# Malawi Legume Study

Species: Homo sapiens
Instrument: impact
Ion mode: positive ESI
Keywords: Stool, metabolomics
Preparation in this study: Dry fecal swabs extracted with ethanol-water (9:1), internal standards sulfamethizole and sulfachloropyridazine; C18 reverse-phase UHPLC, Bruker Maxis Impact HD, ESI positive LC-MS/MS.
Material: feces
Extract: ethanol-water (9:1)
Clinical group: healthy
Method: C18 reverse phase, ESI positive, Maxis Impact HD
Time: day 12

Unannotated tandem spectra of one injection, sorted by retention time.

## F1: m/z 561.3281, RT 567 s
99.042   5
101.071   12
125.089   5
158.945   5
169.034   7
170.035   10
195.966   5
209.078   5
221.110   5
226.933   5
226.955   18
227.049   5
268.955   7
274.176   6
292.116   6
308.960   5
310.315   6
371.248   5
382.881   9
407.189   5
423.362   5
436.986   5
458.276   5
493.221   7
515.320   8
516.329   5
545.477   5
553.438   6
558.297   7
559.270   9
559.325   14
559.382   100
559.516   57
559.650   6
559.813   5
561.327   86

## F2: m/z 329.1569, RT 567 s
87.974   5
90.974   33
99.044   7
119.998   5
123.039   7
123.079   7
137.057   12
138.054   8
139.060   6
140.046   6
148.009   9
148.083   8
149.054   8
158.961   6
161.034   6
166.097   7
181.086   8
183.062   13
191.072   11
195.971   6
198.181   7
207.126   9
209.083   5
213.152   7
213.984   8
243.036   6
253.179   7
261.109   6
270.204   5
270.283   6
283.150   7
313.202   7
327.148   10
327.214   11
327.252   8
329.160   100

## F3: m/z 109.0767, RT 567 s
108.049   4
108.080   10
109.076   100

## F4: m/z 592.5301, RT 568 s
125.017   10
147.021   13
147.967   10
180.101   11
184.889   8
235.099   10
245.040   9
255.053   12
265.240   11
269.134   14
299.298   8
303.169   8
307.117   7
311.301   12
343.164   9
355.099   8
421.213   11
425.246   10
425.794   10
426.913   8
500.006   13
527.457   8
528.251   10
537.290   8
549.350   8
566.003   10
588.888   8
589.366   12
589.434   10
589.488   11
589.566   21
590.364   12
590.422   12
590.534   10
590.726   9
592.523   100

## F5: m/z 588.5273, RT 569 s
101.072   26
101.098   21
144.092   17
162.912   23
166.058   21
178.174   18
191.018   19
191.182   21
226.957   17
247.246   21
252.269   35
261.152   22
264.236   42
264.270   100
266.267   17
277.980   21
282.290   19
283.279   29
292.197   18
301.148   17
303.193   28
305.235   19
311.888   18
325.946   26
335.181   19
369.227   28
400.029   24
453.128   20
462.209   17
545.390   28
553.514   24
570.525   60
571.535   36
585.068   25
585.410   24
586.533   20

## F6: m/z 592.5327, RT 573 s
80.947   37
101.098   54
147.007   49
163.099   33
164.079   40
177.088   43
184.070   43
233.024   37
235.958   78
264.191   46
267.114   33
269.986   38
280.148   43
303.157   43
303.232   33
323.146   43
349.164   33
352.898   43
379.052   56
458.937   37
476.940   46
479.011   62
533.364   63
566.375   40
574.595   38
575.591   40
588.824   41
589.346   78
589.405   100
589.489   44
589.564   35
590.284   37
590.321   38
590.357   65
590.464   51
590.557   63

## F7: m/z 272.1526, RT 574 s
124.084   5
135.002   7
137.098   4
165.108   5
174.062   3
184.888   4
185.196   7
204.157   6
213.110   8
230.142   58
231.126   7
232.129   5
241.101   7
270.136   4
270.190   4
270.278   22
270.315   6
272.153   100

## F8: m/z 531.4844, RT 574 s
90.976   25
91.978   6
102.071   6
140.975   5
158.961   5
184.886   5
188.004   5
193.074   5
195.970   7
196.968   7
197.085   11
200.861   5
211.099   5
226.886   7
226.952   45
245.026   6
253.135   6
256.134   9
263.092   6
271.098   5
273.249   5
277.149   5
283.163   6
311.179   5
345.115   5
372.705   6
389.196   5
391.217   7
394.960   5
398.190   6
431.264   7
440.482   6
457.478   8
461.314   5
529.423   5
531.487   100

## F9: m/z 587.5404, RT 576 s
149.025   35
177.121   51
178.163   33
184.887   57
201.119   42
204.033   30
216.919   52
228.916   48
258.884   32
263.953   39
280.959   32
295.896   42
321.913   100
337.117   48
351.137   30
353.155   32
381.228   30
386.966   71
402.040   42
422.189   35
435.110   36
439.290   32
451.181   36
474.427   35
494.882   46
497.913   57
499.482   33
502.398   33
531.496   33
553.361   46
583.454   46
584.070   51
584.388   75
584.903   33
585.281   65
585.504   52

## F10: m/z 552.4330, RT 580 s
80.947   8
87.041   12
87.975   7
90.975   12
109.104   8
117.092   10
119.087   11
125.079   7
135.119   8
137.081   8
141.150   8
143.085   8
150.932   12
173.130   7
175.146   12
195.113   8
203.128   11
209.129   10
255.121   11
265.198   13
279.214   11
282.195   9
298.346   12
325.166   8
349.089   9
352.898   7
354.235   8
403.239   10
411.204   7
413.131   7
414.305   7
436.941   8
460.355   7
461.383   11
550.630   100
552.432   38

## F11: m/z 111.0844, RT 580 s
76.039   82
85.077   67
93.046   73
100.010   100

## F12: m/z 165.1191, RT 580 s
82.024   4
82.997   3
83.040   3
83.059   3
84.038   4
84.079   3
85.045   2
107.060   9
108.082   4
123.093   7
124.088   100
125.070   7
125.085   10
126.105   5
135.095   4
148.085   19
149.074   3

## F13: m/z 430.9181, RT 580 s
85.023   7
90.977   30
101.065   7
123.044   6
135.007   7
137.033   6
158.963   13
164.069   9
169.032   8
170.074   5
175.146   6
177.090   6
177.923   7
190.022   8
191.016   7
191.116   8
193.116   8
204.983   6
209.077   6
216.919   6
226.911   6
226.952   100
226.992   6
240.136   7
268.136   10
282.922   6
293.000   8
295.892   6
326.267   8
345.973   7
363.939   6
428.237   6
428.305   28
429.256   11
429.290   33
429.337   8

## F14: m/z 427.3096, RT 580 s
90.974   24
101.068   6
107.966   11
108.987   7
137.059   6
153.064   6
158.963   4
167.106   5
191.016   6
195.006   4
195.969   5
217.077   5
226.952   25
233.024   6
234.031   5
237.116   4
243.079   5
249.197   5
258.887   7
266.269   4
274.860   4
282.144   7
291.087   6
291.108   5
294.896   6
295.146   6
311.141   4
345.182   5
365.247   9
385.223   5
389.137   9
398.245   5
425.156   4
425.210   14
425.290   5
427.305   100

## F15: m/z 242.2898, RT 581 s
87.975   66
90.977   100
106.949   77
107.974   51
126.026   57
159.090   60
173.996   54
177.082   51
185.084   63
199.122   63
225.967   49

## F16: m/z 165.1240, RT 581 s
84.044   7
107.063   5
108.005   2
124.087   100
124.144   5
125.079   5
139.142   5
148.086   19

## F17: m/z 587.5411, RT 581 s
82.944   6
90.977   7
117.087   6
133.089   7
140.068   6
150.063   7
152.957   9
177.025   7
184.886   9
195.971   6
213.964   7
218.081   6
235.148   8
276.028   8
283.263   6
309.128   6
321.926   5
338.104   6
346.929   7
352.895   6
355.167   7
368.953   9
371.246   7
411.810   6
415.086   6
416.981   8
417.056   6
494.891   9
494.922   6
496.896   6
541.069   6
584.393   7
584.484   7
585.435   12
585.528   6
587.549   100

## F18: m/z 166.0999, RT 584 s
81.041   2
111.062   2
123.080   2
123.836   2
124.047   3
124.087   83
125.087   8
126.062   2
130.056   3
148.047   2
148.084   7
149.077   3
166.098   100

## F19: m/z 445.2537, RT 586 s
101.069   12
117.093   18
137.059   18
140.975   14
170.032   14
183.063   12
185.137   12
187.045   14
226.949   14
231.266   14
231.933   15
235.032   13
235.955   14
239.066   13
239.101   18
251.131   20
253.094   14
257.145   23
257.234   12
271.089   13
293.091   12
319.167   11
333.107   26
343.060   12
343.168   14
369.139   14
371.960   22
376.997   16
387.201   12
399.239   70
400.234   20
400.925   11
443.176   11
443.237   38
443.272   28
443.329   100

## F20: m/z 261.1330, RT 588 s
90.976   11
125.028   6
126.032   15
149.058   5
150.055   4
159.921   4
160.011   4
177.124   4
204.124   7
218.108   7
245.151   5
261.131   100

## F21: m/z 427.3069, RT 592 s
90.977   18
97.048   10
101.069   6
125.019   9
139.076   8
141.056   9
147.021   6
158.962   6
165.052   7
167.048   6
190.021   10
191.020   9
192.891   8
195.107   9
198.079   7
221.146   7
226.950   18
229.915   9
232.999   7
233.031   10
237.113   7
251.116   9
255.137   15
278.139   9
280.294   7
281.127   7
285.152   7
292.959   7
293.894   6
351.182   6
397.187   7
421.982   6
425.156   9
425.217   30
425.333   6
427.305   100

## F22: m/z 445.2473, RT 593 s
90.979   11
123.081   5
140.069   5
147.013   8
148.930   6
158.964   11
175.963   7
181.082   6
194.093   4
218.914   4
226.951   9
233.033   7
241.008   4
259.023   5
267.319   6
271.128   8
277.051   6
295.160   6
325.943   5
331.944   9
333.038   8
345.184   5
359.423   7
362.931   5
367.397   5
376.109   5
397.008   5
399.237   16
400.924   6
405.924   7
421.061   6
443.017   4
443.213   14
443.334   25
443.427   5
445.241   100

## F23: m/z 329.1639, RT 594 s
83.009   12
87.975   9
90.977   100
105.039   7
125.095   11
137.057   17
158.964   36
162.021   9
162.077   8
165.111   9
172.993   11
184.213   17
191.011   11
192.005   17
192.086   9
207.123   8
258.980   7
260.089   7
261.134   8
263.888   14
263.952   10
283.148   12
285.150   12
327.067   13
327.126   10
327.189   10
327.281   7
327.333   12
327.390   16

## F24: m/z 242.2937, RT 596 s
85.100   33
90.974   39
107.967   82
113.057   55
117.070   33
130.169   47
138.907   55
147.082   43
161.084   61
162.097   41
173.988   100
193.969   49
197.097   71
199.961   45
202.121   37

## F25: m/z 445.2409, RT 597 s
90.977   5
92.056   8
101.063   12
123.093   7
165.054   10
170.031   14
195.970   13
197.089   8
207.023   5
216.917   5
226.952   13
231.058   7
233.023   8
233.943   5
235.946   6
243.120   6
243.947   5
263.967   8
277.030   5
302.123   5
304.959   5
306.932   6
308.908   8
309.022   8
331.958   8
332.945   6
353.234   6
354.988   6
377.159   5
399.230   19
443.192   5
443.239   14
443.269   10
443.296   17
443.339   45
445.241   100

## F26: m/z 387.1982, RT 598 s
82.947   4
87.043   3
90.976   9
100.110   5
105.003   5
125.021   4
148.008   3
152.004   4
153.092   4
168.034   9
170.029   6
172.944   3
181.080   3
184.892   3
184.982   3
191.016   10
216.924   9
218.921   5
227.956   3
232.079   3
233.034   3
235.013   3
237.117   3
285.858   3
317.168   3
317.211   3
322.144   3
337.001   3
341.198   14
342.206   3
357.140   2
366.998   3
385.189   8
385.258   20
385.350   2
387.201   100

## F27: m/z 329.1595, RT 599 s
84.042   3
90.977   20
104.998   4
112.050   4
121.061   4
137.058   8
139.079   3
149.056   5
151.989   4
158.960   5
159.966   3
178.123   4
179.048   3
181.081   5
193.096   5
193.947   3
194.076   5
195.969   7
199.066   5
207.124   9
208.108   3
209.084   3
228.159   3
245.150   4
253.142   3
262.036   3
265.887   4
281.889   4
283.155   5
289.205   4
299.105   4
310.184   4
327.179   9
327.212   4
327.268   4
329.157   100

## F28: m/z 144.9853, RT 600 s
85.039   3
121.966   100
123.967   9
131.962   13
133.961   3
144.983   23

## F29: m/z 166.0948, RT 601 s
81.039   1
82.026   3
83.057   2
84.045   3
95.052   2
97.078   2
107.043   2
107.058   2
123.094   2
124.087   58
125.082   11
126.048   1
126.084   2
126.107   2
127.125   1
138.105   4
148.066   1
148.089   5
151.011   3
166.098   100

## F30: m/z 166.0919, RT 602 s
83.059   4
107.061   9
108.078   3
124.040   4
124.087   100
125.071   8
125.088   11
138.113   4
148.086   11
150.063   4
150.087   3
151.012   2

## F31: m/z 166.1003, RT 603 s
83.060   3
107.056   3
124.087   69
125.072   16
125.093   7
148.084   3
149.074   4
166.098   100

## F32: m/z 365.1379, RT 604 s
90.977   23
91.982   9
99.080   6
137.056   7
156.947   10
158.966   24
163.000   9
163.076   7
175.148   7
183.083   9
184.887   7
193.080   12
221.039   6
226.952   72
230.981   10
234.929   7
237.102   6
253.934   7
295.008   6
296.121   6
298.907   6
298.979   9
299.044   9
306.124   9
309.040   6
309.118   7
325.124   6
345.197   6
347.180   7
363.149   9
363.175   29
365.135   100

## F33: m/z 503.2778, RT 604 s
101.071   4
117.086   4
123.078   3
147.012   3
154.060   4
184.887   3
207.144   6
211.101   4
221.122   6
223.952   6
226.950   6
233.006   3
233.026   6
237.108   4
243.944   4
259.004   5
284.816   3
294.173   3
298.974   4
319.123   4
354.191   4
389.303   3
407.278   4
411.281   3
416.234   4
435.260   4
445.374   4
447.230   4
456.214   4
457.276   12
459.327   3
500.243   6
501.268   11
501.334   13
501.385   8
503.285   100

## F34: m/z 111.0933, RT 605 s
97.010   13
111.091   100

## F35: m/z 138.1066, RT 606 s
96.080   8
98.065   6
122.076   9
138.104   100

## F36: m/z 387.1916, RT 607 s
86.062   19
123.082   16
148.003   15
151.017   15
152.962   15
168.047   22
168.981   14
169.035   41
197.081   11
216.924   28
246.080   15
252.883   13
254.052   20
255.119   27
257.124   14
258.191   11
259.011   22
260.116   13
269.136   14
276.969   15
298.156   17
299.008   14
299.154   15
314.074   19
339.340   11
341.195   19
342.185   17
343.182   12
351.247   19
367.717   24
385.116   19
385.197   48
385.257   100
385.291   35

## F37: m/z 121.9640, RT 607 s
91.054   14
103.953   10
121.964   100

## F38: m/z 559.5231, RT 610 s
123.044   4
129.001   4
135.117   6
138.065   4
150.100   5
152.964   5
163.037   6
184.892   6
197.065   5
206.149   6
227.189   7
235.963   6
237.112   4
240.177   7
255.135   7
281.131   4
282.274   5
284.911   4
289.246   6
295.149   7
333.182   5
391.912   6
417.937   5
421.066   4
458.296   5
473.264   5
491.155   7
515.323   7
516.329   4
517.326   7
556.193   5
556.379   5
557.296   6
557.403   6
557.445   8
559.519   100

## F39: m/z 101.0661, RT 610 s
83.088   7
101.070   100

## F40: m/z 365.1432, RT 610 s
89.059   9
90.975   87
101.069   11
113.059   7
123.043   7
147.013   15
158.964   57
177.088   8
184.100   7
190.023   7
209.039   7
212.995   11
223.101   10
226.950   100
227.955   14
227.998   10
229.042   6
230.988   19
237.078   10
277.178   9
279.153   8
279.205   13
280.977   8
295.089   10
297.129   16
298.920   7
303.090   6
318.235   8
319.120   7
320.286   7
322.971   6
347.244   8
363.139   8
363.174   10
363.225   19
